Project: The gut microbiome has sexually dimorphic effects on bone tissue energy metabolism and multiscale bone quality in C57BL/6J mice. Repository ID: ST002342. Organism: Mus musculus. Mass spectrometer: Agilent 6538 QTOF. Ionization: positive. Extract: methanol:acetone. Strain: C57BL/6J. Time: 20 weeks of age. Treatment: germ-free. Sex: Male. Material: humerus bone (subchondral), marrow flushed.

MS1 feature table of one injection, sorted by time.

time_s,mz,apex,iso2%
495,139.100,2.3e3,-
495,125.960,2.0e3,-
495,124.183,1.5e3,-
495,124.253,1.3e3,-
496,162.939,1.7e3,-
496,437.183,1.7e3,-
496,104.954,1.7e3,-
496,133.964,1.6e3,-
498,128.948,2.7e3,-
499,144.927,1.8e3,-
499,161.101,1.5e3,-
502,130.084,2.0e3,-
502,123.027,1.4e3,-
502,110.970,1.3e3,-
503,193.928,2.5e3,-
503,144.923,2.1e3,-
503,272.873,1.5e3,-
504,527.951,4.6e3,-
504,246.857,2.7e3,-
504,125.964,1.9e3,-
506,120.968,5.7e3,-
506,215.119,1.9e3,-
506,124.311,1.1e3,-
507,124.229,1.4e3,-
509,124.163,2.6e3,-
509,130.155,2.2e3,-
509,220.854,1.9e3,-
509,131.959,1.9e3,-
509,282.897,1.4e3,-
509,114.088,1.4e3,-
510,161.977,1.9e3,-
510,149.935,1.7e3,-
510,150.933,1.2e3,-
511,111.940,5.4e3,-
511,324.886,1.3e3,-
511,298.875,1.2e3,-
514,542.627,3.5e3,-
514,166.128,2.6e3,-
514,124.241,1.3e3,-
515,124.175,1.9e3,-
